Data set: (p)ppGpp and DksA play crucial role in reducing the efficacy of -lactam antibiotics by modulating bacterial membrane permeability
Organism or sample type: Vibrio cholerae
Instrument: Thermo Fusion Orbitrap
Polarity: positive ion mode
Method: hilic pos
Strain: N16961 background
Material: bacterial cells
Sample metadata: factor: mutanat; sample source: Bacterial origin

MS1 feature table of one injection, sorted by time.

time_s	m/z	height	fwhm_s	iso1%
86	511.3968	3.1e4	9	-
86	604.3836	3.0e4	9	-
86	330.2388	2.8e4	14	-
86	165.0509	2.8e4	19	-
86	624.4810	2.4e4	5	-
86	256.1755	2.3e4	12	-
86	158.0125	2.1e4	23	-
86	194.1176	1.8e4	23	-
86	203.2231	1.8e4	7	-
86	94.9297	1.5e4	12	-
86	578.2975	1.4e4	12	-
86	196.9524	1.1e4	12	-
86	184.1444	1.0e4	21	-
86	362.2414	9.2e3	7	-
86	142.0350	8.1e3	7	-
86	357.2862	6.8e3	9	-
86	792.5956	6.5e3	7	-
88	181.0285	8.2e4	21	-
88	195.1227	8.0e4	21	-
88	234.9172	4.6e4	21	-
88	138.9383	3.6e4	27	-
88	313.2140	3.2e4	30	21
88	219.2149	3.0e4	9	-
88	200.0230	1.5e4	12	-
88	441.3072	1.3e4	16	-
88	280.1404	1.1e4	12	-
88	265.1547	9.7e3	12	-
88	346.2338	8.6e3	23	-
88	634.4182	8.5e3	11	-
88	526.5403	7.9e3	11	-
88	215.1254	6.7e3	23	-
89	338.6880	4.7e4	16	-
89	318.7196	2.8e4	16	-
89	122.9246	2.8e4	27	-
89	218.9433	2.7e4	23	-
89	138.0914	2.4e4	12	-
89	408.6261	2.0e4	12	-
89	188.8252	2.0e4	18	-
89	340.6856	1.6e4	16	-
89	176.8753	1.3e4	12	-
89	618.4444	1.2e4	11	-
89	528.5376	1.1e4	11	-
89	79.9898	1.1e4	20	-
89	180.9300	1.1e4	11	-
89	247.2268	9.7e3	57	-
89	420.3190	8.7e3	14	-
89	721.5065	8.5e3	16	-
89	456.6025	8.4e3	11	-
89	212.1493	7.5e3	9	-
89	530.5352	6.5e3	11	-
89	284.8054	6.0e3	11	-
89	306.7401	5.8e3	11	-
89	172.1526	5.7e3	21	-
91	260.7609	6.7e4	16	-
91	123.0554	5.7e4	16	-
91	320.7167	4.2e4	16	-
91	410.6233	3.5e4	16	-
91	246.7840	3.2e4	16	-
91	189.0524	3.0e4	14	-
91	264.7555	2.9e4	16	-
91	396.6467	2.7e4	14	-
91	486.5531	2.6e4	14	-
91	468.5818	2.5e4	14	-
91	96.9219	2.4e4	18	-
91	484.5558	2.2e4	12	-
91	151.0965	2.1e4	18	-
91	134.0812	2.0e4	12	-
91	472.5765	1.8e4	12	-
91	120.9663	1.7e4	23	-
91	488.5505	1.6e4	12	-
91	415.2186	1.6e4	9	-
91	414.6180	1.6e4	12	-
91	213.8473	1.5e4	14	-
91	560.4858	1.5e4	12	-
91	398.6440	1.4e4	12	-
91	466.5845	1.4e4	12	-
91	236.9153	1.3e4	25	-
91	248.7814	1.2e4	14	-
91	558.4885	1.2e4	12	-
91	482.5585	1.2e4	11	-
91	454.6050	1.2e4	12	-
91	378.6753	1.2e4	12	-
91	380.6725	1.1e4	12	-
91	485.2576	1.0e4	28	-
91	299.0943	9.4e3	14	-
91	636.4158	8.1e3	11	-
91	439.6397	7.0e3	11	-
91	474.5738	6.8e3	9	-
91	602.4703	6.7e3	9	-
91	89.0598	6.7e3	16	-
91	283.2247	5.7e3	12	-
93	336.6907	7.1e4	16	-
93	262.7580	6.7e4	16	-
93	297.1326	4.1e4	23	-
93	394.6493	3.8e4	14	-
93	412.6206	3.3e4	14	-
93	231.0993	2.5e4	30	-
93	271.1306	2.0e4	30	-
93	116.8910	2.0e4	18	-
93	287.7798	1.9e4	14	-
93	299.1982	1.8e4	30	-
93	544.5116	1.8e4	12	-
93	289.7771	1.8e4	11	-
93	452.6077	1.3e4	12	-
93	620.4413	1.3e4	9	-
93	251.9494	1.2e4	11	-
93	271.8061	1.2e4	11	-
93	220.9015	1.1e4	14	-
93	421.6683	1.0e4	11	-
93	376.6780	8.7e3	9	-
93	864.5280	8.5e3	14	-
93	616.4471	8.2e3	9	-
93	159.1128	8.1e3	18	-
93	435.6447	7.9e3	7	-
93	266.7531	7.8e3	11	-
93	365.7074	7.2e3	9	-
93	490.5481	7.1e3	7	-
93	908.3845	7.1e3	9	-
93	168.1230	6.8e3	12	-
93	268.8316	6.7e3	9	-
93	423.6656	6.5e3	9	-
95	114.8939	5.8e4	18	-
95	334.6934	4.5e4	16	-
95	186.8283	3.1e4	18	-
95	470.5792	2.8e4	16	-
95	322.7140	2.6e4	14	-
95	680.4812	2.2e4	41	44
95	139.9148	2.1e4	14	-
95	392.6519	2.0e4	14	-
95	542.5143	1.7e4	11	-
95	361.7123	1.7e4	12	-
95	363.7097	1.4e4	12	-
95	449.3487	1.4e4	18	-
95	345.7384	1.3e4	11	-
95	546.5090	1.2e4	11	-
95	347.7358	1.1e4	11	-
95	511.5749	9.4e3	7	-
95	324.7115	9.3e3	12	-
95	170.8544	8.9e3	20	-
95	901.4311	8.5e3	7	-
95	789.4671	8.1e3	11	-
95	263.1424	7.4e3	21	-
95	497.5985	7.4e3	7	-
95	349.7331	6.8e3	7	-
95	764.5440	6.8e3	9	-
95	127.1231	6.3e3	14	-
97	484.2542	3.4e4	32	-
97	244.7870	2.9e4	16	-
97	867.3715	2.3e4	9	-
97	69.0449	2.1e4	12	-
97	437.1935	1.4e4	16	-
97	446.2385	1.3e4	30	-
97	880.5021	1.2e4	12	-
97	663.4538	1.1e4	28	-
97	304.7428	1.0e4	12	-
97	885.4579	9.4e3	11	-
97	768.5384	9.0e3	16	-
97	302.7456	8.8e3	16	-
97	116.0529	8.7e3	32	-
97	505.1834	8.2e3	14	-
97	883.4602	7.7e3	9	-
97	172.8514	6.5e3	12	-
98	358.3680	4.9e4	11	-
98	817.7137	2.9e4	9	-
98	838.6434	2.4e4	7	-
98	815.7168	2.2e4	9	-
98	840.6404	2.2e4	9	-
98	836.6460	1.7e4	7	-
98	824.6663	1.7e4	11	-
98	842.6374	1.7e4	9	-
98	859.5726	1.6e4	12	-
98	861.5698	1.6e4	7	-
98	822.6691	1.6e4	9	-
98	821.7083	1.6e4	16	-
98	801.7397	1.5e4	7	-
98	843.5985	1.4e4	14	-
98	845.5957	1.3e4	12	-
98	820.6722	1.2e4	9	-
98	857.5756	1.2e4	12	-
98	297.2401	9.7e3	25	-
98	98.9190	9.6e3	21	-
98	866.5254	9.0e3	11	-
98	847.5925	8.3e3	9	-
98	104.0707	7.9e3	18	-
98	294.1196	7.9e3	19	-
98	269.0996	7.8e3	23	-
98	863.5666	7.6e3	9	-
98	878.5047	6.9e3	14	-
98	818.3594	6.7e3	21	-
98	430.2436	6.6e3	16	-
100	192.1594	8.9e4	21	13
100	775.8550	7.8e4	7	-
100	777.8522	5.9e4	11	-
100	773.8578	5.7e4	5	-
100	349.0546	4.5e4	9	-
100	796.7845	4.0e4	7	-
100	798.7816	4.0e4	7	-
100	794.7874	3.4e4	7	-
100	779.8492	3.3e4	9	-
100	800.7789	2.7e4	7	-
100	771.8609	2.7e4	7	-
100	176.0376	2.3e4	16	-
100	819.7109	2.2e4	9	-
100	285.0982	1.3e4	16	-
100	778.8134	1.3e4	9	-
100	80.0207	7.2e3	7	-
100	564.3379	6.5e3	14	-
100	381.2173	6.0e3	18	-
100	445.1202	5.8e3	32	-
102	756.9227	8.6e4	9	-
102	752.9285	8.0e4	9	-
102	758.9197	5.2e4	9	-
102	750.9314	4.4e4	11	-
102	122.0813	3.5e4	27	-
102	732.9960	2.2e4	41	-
102	297.0584	1.9e4	39	-
102	760.9172	1.9e4	9	-
102	573.9882	1.8e4	9	-
102	340.1253	1.1e4	21	-
102	402.2124	7.5e3	25	-
102	202.1802	6.3e3	21	-
102	480.2806	5.9e3	16	-
104	358.9799	8.7e4	81	-
104	137.0459	8.5e4	30	-
104	316.3211	2.3e4	11	-
104	572.9898	1.6e4	25	-
104	574.9868	1.2e4	30	-
104	575.9854	1.1e4	11	-
104	259.0927	9.9e3	11	-
104	534.2910	6.3e3	37	-
105	177.0435	6.0e4	7	-
105	362.3266	2.6e4	11	-
105	288.2896	2.4e4	9	-
105	372.3473	2.2e4	12	-
105	94.0323	1.2e4	12	-
105	127.0503	1.1e4	14	-
105	274.0067	1.1e4	7	-
105	154.0863	7.7e3	19	-
105	108.0557	6.2e3	16	-
105	81.0449	6.1e3	55	-
107	90.0551	3.3e4	14	-
107	343.2956	2.5e4	12	-
107	120.0656	9.7e3	12	-
107	127.0867	8.9e3	16	-
107	71.0857	7.3e3	93	-
109	158.0812	2.7e4	26	-
109	274.3310	2.3e4	12	-
109	260.2585	2.2e4	12	-
109	734.9927	2.1e4	41	-
109	275.4848	2.0e4	9	-
109	273.0717	2.0e4	9	-
109	274.2207	1.8e4	14	-
109	314.3417	1.3e4	14	-
109	170.0964	8.7e3	255	-
109	758.2218	6.3e3	44	-
109	99.0806	6.0e3	25	-
111	360.9772	5.0e4	46	-
111	177.0659	1.6e4	18	-
111	457.5173	6.1e3	14	-
111	312.0959	6.0e3	21	-
112	286.3105	6.1e4	16	18
112	176.0917	4.6e4	16	-
112	720.5357	1.1e4	35	-
114	728.0052	3.5e4	41	-
114	723.5319	3.1e4	37	-
114	356.9826	2.2e4	41	-
114	246.0973	2.2e4	28	-
114	882.5416	1.9e4	35	-
114	91.9665	1.3e4	41	-
114	232.2271	1.3e4	18	-
114	113.0347	1.2e4	14	-
114	167.0815	1.1e4	19	-
114	428.0201	8.3e3	26	-
114	567.5177	8.0e3	32	-
114	130.0863	7.4e3	9	-
114	456.5187	7.1e3	32	-
114	276.2534	6.8e3	11	-
116	139.0503	7.3e4	30	9
116	170.0812	6.0e4	16	-
116	724.5297	2.9e4	37	-
116	884.5383	2.4e4	35	-
116	886.5356	1.9e4	37	-
116	258.2792	1.1e4	21	-
116	348.3111	7.5e3	7	-
116	403.5155	7.1e3	25	-
116	255.2432	6.2e3	37	-
116	678.9965	6.1e3	25	-
118	739.9876	7.3e4	39	-
118	562.5250	4.9e4	37	-
118	161.0921	3.5e4	18	-
118	718.0222	2.9e4	39	-
118	264.1078	1.6e4	25	-
118	881.5431	1.6e4	37	-
118	714.0294	1.3e4	39	-
118	494.3241	1.1e4	9	-
118	350.5122	9.2e3	35	-
118	680.9935	8.3e3	33	-
118	727.5260	8.0e3	32	-
118	147.0765	7.9e3	16	-
118	618.5236	7.4e3	32	-
118	485.0173	6.7e3	12	-
118	148.0969	6.0e3	11	-
119	121.0397	4.1e4	32	-
119	305.9764	2.4e4	37	-
119	163.1230	1.1e4	12	-
119	199.9699	9.4e3	37	-
119	431.0155	6.8e3	25	-
119	219.2085	6.7e3	12	-
119	578.5619	6.6e3	23	-
121	563.5235	5.1e4	35	-
121	883.5400	2.4e4	35	-
121	490.2332	2.2e4	18	-
121	144.0656	1.6e4	19	-
121	518.2647	1.5e4	12	-
121	311.2581	1.2e4	12	-
121	348.5151	1.1e4	33	-
121	977.0847	1.0e4	23	-
121	484.0187	9.5e3	33	-
121	455.5199	6.5e3	23	-
121	517.9895	6.4e3	32	-
123	565.5207	2.8e4	35	51
123	721.5342	2.3e4	37	-
123	885.5367	2.2e4	35	-
123	492.2488	2.0e4	12	26
123	869.0807	2.0e4	23	-
123	362.9740	1.8e4	48	-
123	983.0758	1.5e4	25	-
123	483.0201	1.1e4	30	-
123	880.5448	1.0e4	25	-
123	411.9830	9.0e3	37	-
123	482.0218	7.6e3	35	-
123	309.9707	7.4e3	28	-
123	927.0768	7.1e3	19	-
123	476.5496	6.1e3	14	-
123	565.0210	6.0e3	19	-
123	663.0578	5.7e3	14	-
125	426.2616	8.8e4	18	22
125	73.0343	1.4e4	19	-
125	730.9989	1.1e4	39	-
125	413.9800	9.9e3	37	-
125	349.5135	9.6e3	35	-
125	871.5771	9.3e3	25	-
125	252.9732	9.1e3	30	-
125	140.0819	9.0e3	16	-
125	870.5793	7.2e3	12	-
125	293.1749	6.8e3	12	-
126	725.5286	2.8e4	37	60
126	553.5572	2.2e4	26	-
126	714.5637	1.8e4	26	-
126	525.5587	1.3e4	23	-
126	197.9729	1.2e4	39	-
126	108.9930	1.2e4	32	-
126	192.1747	9.1e3	42	-
126	272.2949	9.0e3	19	-
126	346.0386	8.3e3	18	-
126	619.5224	6.0e3	9	-
128	389.0565	6.6e4	28	-
128	232.0438	6.5e4	26	-
128	561.5265	3.7e4	37	-
128	363.5534	2.9e4	23	-
128	196.0671	2.4e4	28	-
128	823.0675	1.8e4	25	-
128	874.5733	1.8e4	25	-
128	872.5758	1.7e4	28	-
128	307.9735	1.6e4	35	-
128	286.0441	1.3e4	21	-
128	725.0499	1.2e4	25	-
128	424.2459	9.2e3	19	-
128	198.0642	9.0e3	25	-
128	559.5295	8.4e3	18	-
128	236.0379	8.1e3	23	-
128	376.0153	7.7e3	33	-
130	656.0698	4.7e4	28	-
130	367.5475	3.0e4	21	-
130	397.0448	2.4e4	25	-
130	505.0482	2.0e4	25	-
130	560.5280	1.9e4	37	-
130	979.0816	1.9e4	26	-
130	555.5545	1.6e4	21	-
130	712.5673	1.6e4	26	-
130	469.5600	1.2e4	16	-
130	524.5603	1.1e4	19	-
130	430.0169	9.1e3	26	-
130	362.5551	8.8e3	19	-
130	314.5444	8.5e3	19	-
130	877.5683	8.0e3	25	-
130	606.5611	7.8e3	18	-
132	181.0376	8.3e4	26	-
132	658.0667	8.2e4	28	11
132	609.0576	6.8e4	23	22
132	662.0606	5.9e4	28	-
132	339.0487	5.3e4	26	-
132	472.5555	5.3e4	21	-
132	230.0468	5.3e4	26	-
132	364.5520	5.2e4	23	-
132	366.5490	5.1e4	23	-
132	418.5537	5.1e4	23	-
132	442.0598	5.0e4	26	31
132	495.0629	4.9e4	26	-
132	473.5541	4.7e4	21	-
